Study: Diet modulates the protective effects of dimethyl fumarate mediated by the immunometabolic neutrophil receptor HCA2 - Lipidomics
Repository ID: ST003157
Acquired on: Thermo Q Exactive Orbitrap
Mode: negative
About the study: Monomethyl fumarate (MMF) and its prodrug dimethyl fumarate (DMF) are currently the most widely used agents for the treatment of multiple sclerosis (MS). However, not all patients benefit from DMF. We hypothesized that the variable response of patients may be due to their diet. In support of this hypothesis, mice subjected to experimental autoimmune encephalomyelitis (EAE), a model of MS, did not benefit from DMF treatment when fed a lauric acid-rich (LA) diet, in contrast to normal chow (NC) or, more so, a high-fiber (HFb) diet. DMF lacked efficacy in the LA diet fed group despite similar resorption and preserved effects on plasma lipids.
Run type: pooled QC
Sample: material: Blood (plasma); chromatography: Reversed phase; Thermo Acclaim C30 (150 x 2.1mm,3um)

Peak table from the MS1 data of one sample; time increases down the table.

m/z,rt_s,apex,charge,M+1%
1010.8429,1118,1.2e5,-,-
964.7800,1118,6.5e4,1,69
809.8539,1120,6.2e4,-,-
748.8476,1120,4.9e4,-,-
945.8292,1120,4.8e4,-,-
612.8720,1120,4.5e4,-,-
1122.7726,1120,4.1e4,-,-
816.8360,1120,4.1e4,-,-
687.8937,1120,3.8e4,-,-
848.8681,1120,3.8e4,-,-
991.7968,1122,6.1e4,1,29
945.6791,1122,4.2e4,-,-
929.8460,1122,4.1e4,-,-
892.8133,1122,4.0e4,-,-
976.7711,1122,3.7e4,-,-
898.8320,1122,3.4e4,-,-
680.6612,1129,1.0e5,1,49
710.6721,1129,6.8e4,1,49
664.6661,1129,3.9e4,-,-
505.5024,1131,8.9e4,1,39
708.6926,1131,3.4e4,1,49
738.7034,1135,8.3e4,1,56
784.7098,1135,4.1e4,1,53
722.6723,1140,1.1e5,1,53
676.6663,1140,7.6e4,1,41
712.6437,1140,4.8e4,1,47
1040.8113,1142,9.3e4,1,66
731.6036,1142,5.7e4,1,48
887.7039,1146,4.5e4,1,69
1012.7304,1148,4.2e4,1,74
820.7460,1150,5.4e4,-,-
846.7610,1152,3.5e4,1,65
1042.8268,1154,5.8e4,1,73
1016.8115,1156,1.7e5,1,66
966.7926,1156,5.4e4,1,78
724.6867,1156,4.5e4,1,54
1084.8001,1156,4.4e4,1,87
704.4306,1158,1.1e5,-,-
768.7133,1158,7.9e4,1,47
677.4022,1158,7.4e4,-,-
